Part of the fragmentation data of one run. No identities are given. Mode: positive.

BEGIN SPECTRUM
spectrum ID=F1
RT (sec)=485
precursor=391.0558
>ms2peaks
141.069  7
149.028  7
155.182  6
168.043  6
177.127  7
179.069  7
180.071  6
182.047  7
195.118  6
281.158  8
297.004  6
309.181  16
321.238  26
323.922  6
329.303  7
347.256  8
388.248  6
389.107  100
END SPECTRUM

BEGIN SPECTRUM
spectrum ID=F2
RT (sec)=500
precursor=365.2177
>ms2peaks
107.051  7
129.991  7
136.124  7
184.959  8
193.123  18
223.166  9
225.131  7
226.949  10
235.126  8
235.171  7
251.158  10
263.162  100
264.164  21
266.197  7
281.242  7
327.180  7
345.262  8
347.249  18
END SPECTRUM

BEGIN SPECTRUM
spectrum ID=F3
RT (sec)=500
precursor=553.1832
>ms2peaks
119.087  51
173.083  28
226.953  28
235.129  42
252.170  39
293.111  28
299.317  29
311.263  34
317.214  28
334.986  33
376.244  36
401.345  30
418.166  33
419.181  26
433.180  40
551.352  100
END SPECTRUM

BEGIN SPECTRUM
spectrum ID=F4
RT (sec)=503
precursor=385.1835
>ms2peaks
99.095  51
105.072  55
131.084  45
135.078  50
174.126  65
195.172  59
207.097  46
271.148  50
278.073  51
279.236  52
307.277  46
350.823  43
371.235  48
382.281  45
383.238  51
383.274  49
383.304  70
385.178  100
END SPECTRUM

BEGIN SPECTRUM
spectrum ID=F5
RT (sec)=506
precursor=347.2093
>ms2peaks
117.070  12
133.097  9
134.141  10
147.076  9
151.117  10
161.060  10
161.095  20
164.153  9
255.168  9
283.244  12
300.913  10
304.233  10
307.279  14
331.268  11
335.161  10
345.147  13
345.175  21
345.239  100
END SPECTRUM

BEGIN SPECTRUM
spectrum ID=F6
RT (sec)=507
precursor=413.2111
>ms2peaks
105.088  5
106.076  5
107.086  7
147.119  6
161.129  6
164.082  6
205.087  15
215.179  6
216.189  5
271.244  15
293.223  18
294.231  9
347.250  8
351.231  5
352.283  8
353.179  5
353.244  100
354.248  36
END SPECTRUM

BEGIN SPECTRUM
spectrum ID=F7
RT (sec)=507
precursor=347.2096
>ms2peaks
105.066  44
132.895  59
181.093  45
221.109  49
235.171  56
243.208  48
285.215  49
301.217  48
303.227  40
306.103  75
321.221  56
339.173  51
344.212  41
345.238  100
END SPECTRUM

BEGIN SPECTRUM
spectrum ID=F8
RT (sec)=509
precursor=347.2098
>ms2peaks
131.080  74
147.984  74
189.122  77
211.105  56
215.178  63
235.128  58
299.220  58
303.230  87
308.038  60
309.244  95
320.070  94
329.151  60
333.276  69
345.032  63
345.143  100
345.187  73
345.238  64
END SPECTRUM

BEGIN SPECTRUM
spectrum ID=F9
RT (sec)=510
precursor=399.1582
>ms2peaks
103.054  76
121.969  94
124.939  83
152.065  58
157.042  66
171.826  79
178.135  83
181.098  59
244.979  77
261.056  69
269.189  58
271.237  75
283.274  72
294.984  61
333.203  72
357.197  92
397.183  82
397.275  100
END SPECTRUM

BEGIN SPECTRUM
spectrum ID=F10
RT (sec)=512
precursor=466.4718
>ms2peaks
149.100  57
156.076  54
206.974  61
214.254  58
242.286  100
249.148  47
283.170  64
301.182  65
329.242  67
384.245  65
386.789  67
388.799  47
419.844  54
421.186  56
423.251  51
434.759  61
438.189  59
463.770  56
END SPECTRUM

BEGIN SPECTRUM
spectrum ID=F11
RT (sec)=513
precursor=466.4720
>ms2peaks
110.106  49
120.085  51
129.989  50
160.124  49
172.063  70
177.107  50
177.127  64
204.144  49
206.997  49
228.184  56
288.238  70
327.223  50
330.930  49
351.177  56
375.966  50
463.285  100
463.778  78
464.309  51
END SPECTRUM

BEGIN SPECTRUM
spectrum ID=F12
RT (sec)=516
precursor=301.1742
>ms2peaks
105.068  91
120.086  90
131.084  81
158.968  76
163.150  72
185.157  91
193.186  67
195.069  76
197.131  74
208.934  88
258.254  71
259.173  71
281.132  69
283.194  100
285.214  83
289.190  98
289.251  69
299.235  76
END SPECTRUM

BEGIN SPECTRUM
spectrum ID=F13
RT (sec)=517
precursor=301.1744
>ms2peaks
106.068  27
135.111  29
140.104  35
145.080  44
171.078  33
173.133  28
177.099  39
178.098  29
183.018  27
211.149  31
212.235  35
243.139  30
252.866  26
253.208  32
258.255  38
275.839  29
287.230  38
299.201  100
END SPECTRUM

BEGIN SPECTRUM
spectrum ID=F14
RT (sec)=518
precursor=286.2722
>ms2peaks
122.103  54
123.114  66
146.105  51
147.122  55
156.101  40
173.094  73
183.067  51
258.181  48
260.932  51
284.292  40
284.331  100
END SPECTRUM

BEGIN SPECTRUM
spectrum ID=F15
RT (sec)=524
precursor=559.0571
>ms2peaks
133.982  40
208.026  40
213.163  35
215.179  33
216.919  38
267.000  31
301.209  100
304.105  47
356.925  32
370.266  40
371.105  32
373.107  37
392.118  32
400.258  43
423.956  37
463.809  38
492.126  33
557.280  31
END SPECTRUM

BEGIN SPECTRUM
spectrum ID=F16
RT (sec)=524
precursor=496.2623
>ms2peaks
213.129  12
224.073  10
226.951  25
227.956  9
270.329  11
294.951  8
303.269  8
347.269  8
422.250  11
437.090  11
452.238  14
455.324  10
470.808  12
473.108  8
477.338  9
488.572  9
493.316  8
494.564  100
END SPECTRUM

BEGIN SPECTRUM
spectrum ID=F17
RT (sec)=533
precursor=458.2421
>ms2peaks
105.066  16
135.118  17
172.074  100
173.081  18
186.124  19
205.137  15
219.176  15
236.109  16
253.892  16
303.757  20
311.225  19
374.216  21
389.254  26
399.223  16
404.232  17
415.152  17
446.824  16
455.277  44
END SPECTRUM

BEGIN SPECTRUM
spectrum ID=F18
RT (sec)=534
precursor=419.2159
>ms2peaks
118.062  48
121.098  48
126.133  53
136.074  100
146.979  48
149.027  56
151.109  47
163.115  51
183.116  57
187.144  46
205.171  57
235.129  56
239.180  56
287.236  80
331.227  46
334.189  68
417.263  62
417.328  46
END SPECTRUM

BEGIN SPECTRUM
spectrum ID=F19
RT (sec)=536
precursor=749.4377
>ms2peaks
158.966  54
226.952  100
243.937  39
270.981  37
271.976  37
317.215  40
362.927  44
373.269  44
406.953  46
441.301  57
455.275  45
508.279  42
704.448  58
745.408  42
745.444  40
745.585  68
746.852  59
749.442  59
END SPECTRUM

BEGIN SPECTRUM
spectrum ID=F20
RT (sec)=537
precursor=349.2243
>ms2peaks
161.005  66
207.195  70
218.174  66
263.197  64
291.197  100
344.110  58
347.228  50
347.260  53
347.715  70
END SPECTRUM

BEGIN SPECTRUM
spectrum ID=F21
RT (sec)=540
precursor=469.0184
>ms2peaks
111.077  7
135.009  11
149.100  11
161.090  7
227.040  10
265.001  9
265.956  8
299.194  7
391.327  9
394.810  9
397.881  11
433.362  8
466.191  7
466.297  8
466.534  100
466.814  7
467.276  11
467.341  10
END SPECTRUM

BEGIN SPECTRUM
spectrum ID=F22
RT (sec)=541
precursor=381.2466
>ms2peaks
109.102  88
133.102  67
175.959  100
213.042  61
215.051  79
226.944  68
231.209  67
294.941  61
303.055  70
315.177  61
323.222  77
341.196  59
343.254  62
348.253  64
361.247  73
373.328  67
379.192  68
379.289  68
END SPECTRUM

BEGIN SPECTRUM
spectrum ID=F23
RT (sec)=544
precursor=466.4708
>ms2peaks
158.963  66
196.969  65
201.087  100
219.023  70
243.286  69
332.935  56
381.283  58
382.850  84
386.245  59
396.255  73
400.182  62
402.243  54
427.170  58
427.277  76
463.785  70
464.135  75
464.284  55
464.349  61
END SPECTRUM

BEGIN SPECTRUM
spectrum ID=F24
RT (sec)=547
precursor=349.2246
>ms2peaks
127.937  41
160.138  45
185.111  35
209.113  40
218.173  34
225.162  33
231.213  44
247.018  33
253.056  34
263.817  48
286.224  32
287.127  38
294.941  46
309.209  50
322.175  50
347.146  38
347.186  100
347.299  34
END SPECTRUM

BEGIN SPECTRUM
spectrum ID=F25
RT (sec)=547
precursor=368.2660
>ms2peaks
72.897  44
109.035  47
122.101  56
123.115  44
131.003  60
149.130  46
161.132  51
162.143  49
165.165  53
185.892  44
232.974  52
240.133  44
257.124  85
265.105  53
280.262  100
299.164  76
326.299  71
350.263  75
END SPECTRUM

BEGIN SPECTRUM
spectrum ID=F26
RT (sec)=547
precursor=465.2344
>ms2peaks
127.110  27
177.091  55
179.069  38
191.112  28
307.300  26
392.243  30
403.362  35
409.234  34
417.277  44
427.360  52
432.295  55
433.299  50
445.369  100
446.367  52
447.373  30
463.274  53
463.302  65
463.378  57
END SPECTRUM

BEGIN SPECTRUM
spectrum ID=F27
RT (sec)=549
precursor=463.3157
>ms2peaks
147.112  41
153.090  41
155.140  41
160.092  51
161.093  41
165.056  49
165.091  46
177.090  100
177.114  45
205.118  42
215.109  43
319.231  40
409.366  45
431.364  43
445.368  86
445.434  50
446.372  56
460.806  50
END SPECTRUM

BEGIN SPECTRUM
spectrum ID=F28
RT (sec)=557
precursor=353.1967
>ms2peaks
109.104  44
116.950  70
160.135  100
177.110  55
217.011  44
272.252  52
305.248  42
309.232  63
313.295  52
315.152  50
318.166  70
336.249  46
351.179  48
351.223  38
END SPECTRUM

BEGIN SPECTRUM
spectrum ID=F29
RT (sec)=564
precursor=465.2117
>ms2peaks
144.080  43
147.120  48
173.128  44
175.145  50
195.064  42
197.051  63
255.789  46
265.102  53
329.951  54
385.230  47
386.243  47
392.120  41
408.211  88
409.208  74
410.206  42
411.250  47
463.247  69
463.296  100
END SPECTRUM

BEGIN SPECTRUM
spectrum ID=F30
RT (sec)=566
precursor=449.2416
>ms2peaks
107.968  7
209.139  6
226.951  16
243.940  12
314.835  7
337.177  16
338.182  8
374.233  7
377.210  15
381.296  19
392.232  100
393.240  61
394.239  17
395.245  9
411.251  12
412.263  10
446.282  10
447.281  22
END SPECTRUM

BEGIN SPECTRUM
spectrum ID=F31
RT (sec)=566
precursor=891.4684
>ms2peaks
121.103  8
151.029  6
226.951  16
288.923  6
367.290  7
408.203  26
409.204  9
410.203  6
465.277  100
466.281  29
467.275  17
468.294  10
469.331  9
533.232  6
581.320  7
659.348  7
826.573  6
827.437  6
END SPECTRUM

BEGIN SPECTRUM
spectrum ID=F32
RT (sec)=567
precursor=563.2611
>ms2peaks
139.053  23
143.090  22
160.972  26
167.060  22
209.205  21
226.956  44
235.139  30
260.929  21
288.916  26
325.214  24
362.925  100
430.906  63
441.340  24
498.901  28
560.327  31
560.889  24
561.324  34
561.392  59
END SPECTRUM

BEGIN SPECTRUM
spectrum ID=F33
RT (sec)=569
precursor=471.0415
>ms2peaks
58.889  31
116.052  26
155.142  23
172.115  100
173.119  36
174.116  21
189.123  29
209.136  21
264.920  26
265.967  25
286.029  32
316.191  25
345.144  22
395.170  22
434.237  26
444.162  24
468.542  30
469.292  77
END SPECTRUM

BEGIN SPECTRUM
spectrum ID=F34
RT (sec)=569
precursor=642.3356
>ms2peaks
145.077  32
195.061  29
216.919  51
226.953  95
271.021  27
288.921  29
357.144  32
396.909  29
487.820  29
505.861  27
594.879  30
599.781  29
603.462  28
639.408  100
639.926  34
640.269  27
640.411  93
640.460  27
END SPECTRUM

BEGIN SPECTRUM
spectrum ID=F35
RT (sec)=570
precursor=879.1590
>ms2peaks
116.052  4
128.143  2
172.115  16
173.117  3
174.112  2
268.024  3
270.023  2
286.033  4
288.029  2
289.033  1
353.221  1
397.154  2
470.923  1
471.105  100
472.106  25
473.102  61
474.105  12
475.098  7
END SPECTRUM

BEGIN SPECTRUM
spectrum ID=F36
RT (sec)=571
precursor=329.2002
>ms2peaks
119.084  56
121.105  47
133.102  39
146.098  45
147.117  39
149.135  49
153.083  50
159.114  38
159.137  39
173.109  48
173.129  100
174.137  45
186.138  38
218.879  48
291.058  41
310.215  39
315.661  39
327.218  57
END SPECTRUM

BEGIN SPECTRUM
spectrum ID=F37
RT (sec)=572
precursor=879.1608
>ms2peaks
116.053  2
128.143  1
172.115  15
173.118  3
174.109  1
226.945  1
268.021  3
269.029  1
270.023  1
271.019  1
286.035  2
395.160  1
471.105  100
471.213  1
472.106  18
473.102  60
474.103  12
475.100  7
END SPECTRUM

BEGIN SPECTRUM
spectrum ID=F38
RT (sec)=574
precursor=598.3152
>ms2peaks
111.117  16
200.070  19
219.102  25
226.955  29
227.953  19
243.943  16
256.968  16
309.987  15
325.259  17
342.311  19
392.008  17
396.917  15
526.342  16
587.910  27
589.373  16
595.374  100
595.917  16
596.388  36
END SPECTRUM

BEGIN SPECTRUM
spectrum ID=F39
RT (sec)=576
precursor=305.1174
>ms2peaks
105.078  71
135.116  63
143.081  58
149.023  67
151.146  60
165.124  55
167.140  62
171.925  71
175.152  48
177.133  70
205.862  51
237.991  55
243.213  55
261.099  48
285.110  63
303.106  97
303.142  100
303.189  48
END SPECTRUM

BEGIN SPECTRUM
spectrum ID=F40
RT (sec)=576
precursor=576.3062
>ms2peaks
144.070  43
199.168  53
226.944  50
243.956  45
253.290  43
253.838  46
319.220  46
371.163  50
398.353  44
407.209  51
439.248  45
540.358  45
566.895  44
573.416  67
573.900  88
574.358  54
574.403  100
576.301  48
END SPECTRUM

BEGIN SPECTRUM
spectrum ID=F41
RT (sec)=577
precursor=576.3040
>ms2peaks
158.971  34
226.955  70
241.173  40
254.143  47
261.161  34
263.087  34
315.195  34
358.273  34
369.337  41
431.191  37
489.321  34
540.868  40
560.491  34
565.121  39
565.887  35
573.428  57
573.910  100
574.399  39
END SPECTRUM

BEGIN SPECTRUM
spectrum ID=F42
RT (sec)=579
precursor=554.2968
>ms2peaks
133.084  30
156.139  29
177.123  31
217.093  35
229.069  27
242.919  28
298.173  32
419.271  28
458.337  29
459.402  28
535.371  28
543.909  35
546.273  31
551.308  28
551.356  100
551.631  29
552.361  54
552.633  28
END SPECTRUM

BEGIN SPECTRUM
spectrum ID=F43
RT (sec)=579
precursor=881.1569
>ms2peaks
126.116  6
172.115  19
175.952  6
226.951  8
270.034  6
286.038  8
395.155  9
397.243  6
430.913  8
471.105  100
472.105  15
473.103  45
474.103  17
475.097  8
712.609  6
815.515  7
858.456  6
878.647  7
END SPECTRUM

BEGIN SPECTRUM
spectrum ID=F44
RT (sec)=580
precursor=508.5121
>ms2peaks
134.119  47
172.116  78
210.043  57
245.098  45
259.126  48
267.017  49
327.208  62
335.253  50
342.192  61
343.188  44
372.153  48
429.284  53
466.170  48
467.804  61
468.157  44
471.108  94
482.251  49
505.323  100
END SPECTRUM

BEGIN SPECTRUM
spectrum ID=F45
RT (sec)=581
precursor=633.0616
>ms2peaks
158.963  40
161.093  25
226.951  43
229.199  30
261.109  26
261.143  28
294.936  39
301.221  37
350.228  26
362.923  100
405.034  33
430.910  70
492.071  30
496.331  26
599.406  52
629.434  61
630.445  38
631.435  38
END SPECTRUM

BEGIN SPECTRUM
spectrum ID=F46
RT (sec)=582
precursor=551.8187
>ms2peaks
133.090  71
187.147  87
257.910  84
270.311  65
271.133  69
299.080  72
351.156  65
377.233  90
378.061  72
473.329  76
481.268  100
500.472  75
503.253  65
541.390  66
543.363  63
543.888  71
544.377  75
549.911  75
END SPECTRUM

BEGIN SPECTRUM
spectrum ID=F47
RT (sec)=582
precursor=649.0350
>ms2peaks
158.967  98
169.124  68
191.154  71
226.965  80
244.920  66
252.866  72
289.187  68
303.169  100
351.174  69
446.888  69
447.894  75
447.924  75
453.861  89
618.924  85
647.216  86
647.356  72
647.420  80
647.474  95
END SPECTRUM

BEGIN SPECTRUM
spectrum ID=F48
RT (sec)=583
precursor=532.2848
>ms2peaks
153.053  77
187.022  77
188.103  76
201.167  68
232.130  72
254.141  70
281.239  87
284.203  68
328.914  79
392.947  82
395.226  94
426.817  69
440.020  73
487.939  72
521.353  100
521.887  82
529.884  86
530.416  100
END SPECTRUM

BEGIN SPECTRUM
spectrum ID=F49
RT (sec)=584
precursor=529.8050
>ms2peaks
140.142  53
158.958  51
226.948  70
238.873  55
253.141  60
254.136  90
276.170  56
327.937  72
341.336  56
355.787  49
385.390  70
406.244  51
465.218  55
494.272  55
521.373  56
521.835  64
521.883  58
527.389  100
END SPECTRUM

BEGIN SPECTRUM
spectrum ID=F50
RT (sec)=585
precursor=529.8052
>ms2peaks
123.117  55
144.080  85
253.198  50
333.129  43
373.221  65
393.187  45
395.103  54
465.238  64
485.402  56
489.757  60
515.329  43
519.399  60
521.358  62
521.964  58
522.369  52
526.302  52
527.289  96
527.394  100
END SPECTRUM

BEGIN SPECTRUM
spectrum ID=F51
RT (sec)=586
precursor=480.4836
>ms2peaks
135.007  42
140.968  37
169.163  37
243.124  37
270.144  35
272.199  33
312.089  47
334.135  34
375.377  36
397.143  37
413.266  100
414.260  44
417.394  34
437.216  37
441.304  98
442.299  43
477.333  56
478.322  38
END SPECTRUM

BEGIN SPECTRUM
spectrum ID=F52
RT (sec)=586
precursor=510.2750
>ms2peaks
133.086  6
188.101  7
232.125  7
298.176  9
306.902  6
339.159  6
373.214  7
446.802  6
453.814  8
473.097  8
499.348  14
507.235  6
507.327  20
507.804  7
507.874  11
508.262  7
508.333  11
508.578  100
END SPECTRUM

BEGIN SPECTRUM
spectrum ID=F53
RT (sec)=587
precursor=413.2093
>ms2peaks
139.115  30
144.102  28
172.114  26
221.131  20
280.883  24
299.160  21
301.198  21
327.203  25
330.245  25
349.176  23
352.293  26
371.167  22
372.177  20
410.254  26
410.470  63
411.185  27
411.250  21
411.477  100
END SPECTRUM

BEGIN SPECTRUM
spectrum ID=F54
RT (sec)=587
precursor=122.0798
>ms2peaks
94.074  19
103.955  17
105.953  17
106.066  73
107.074  100
108.076  19
115.960  19
END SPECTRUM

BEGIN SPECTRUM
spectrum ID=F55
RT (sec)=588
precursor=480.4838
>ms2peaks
252.237  39
256.305  32
270.311  49
303.773  40
326.405  43
340.173  53
363.297  38
381.331  44
400.236  36
411.218  39
413.271  100
416.408  33
421.315  36
441.301  34
461.338  36
465.377  34
477.232  63
478.780  49
END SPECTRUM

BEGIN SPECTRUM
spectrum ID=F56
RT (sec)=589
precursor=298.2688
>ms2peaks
148.987  79
201.097  100
217.119  69
229.230  79
239.921  73
251.145  71
252.114  87
257.099  71
257.250  67
258.246  90
258.284  69
259.123  75
283.182  77
END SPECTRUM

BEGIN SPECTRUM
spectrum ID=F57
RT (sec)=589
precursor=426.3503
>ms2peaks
105.072  68
120.091  68
161.129  53
177.123  55
189.129  68
192.185  53
202.168  61
216.179  57
217.108  69
222.059  58
270.227  53
288.985  55
311.290  100
319.158  62
359.130  55
361.195  58
367.219  56
373.314  53
END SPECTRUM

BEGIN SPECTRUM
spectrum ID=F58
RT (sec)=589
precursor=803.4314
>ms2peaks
166.080  5
192.074  5
226.951  12
243.062  4
265.965  4
291.154  4
410.473  6
412.276  5
413.182  4
413.265  100
414.269  30
414.352  5
415.269  12
415.331  4
444.295  5
463.143  4
527.331  4
801.522  5
END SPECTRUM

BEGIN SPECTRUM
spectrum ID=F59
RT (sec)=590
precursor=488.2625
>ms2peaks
174.114  37
230.122  49
232.122  43
319.138  45
323.993  40
343.218  50
351.210  44
351.716  39
353.057  44
413.265  100
421.238  41
426.404  45
442.743  50
477.336  50
485.287  78
485.368  56
486.359  40
486.456  39
END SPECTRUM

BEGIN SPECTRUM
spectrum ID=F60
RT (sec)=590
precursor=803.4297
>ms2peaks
172.116  5
226.948  6
281.921  3
296.149  3
301.135  4
329.247  4
363.297  4
379.879  3
410.471  11
413.056  3
413.265  100
414.268  21
431.283  3
454.325  3
737.424  3
737.888  3
799.500  5
801.496  3
END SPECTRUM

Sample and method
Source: Cyanobacteria
MS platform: maXis
Preparation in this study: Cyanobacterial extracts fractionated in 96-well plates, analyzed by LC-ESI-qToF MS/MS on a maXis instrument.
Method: LC-ESI-qToF MS/MS, maXis
Project: Cyanobacteria
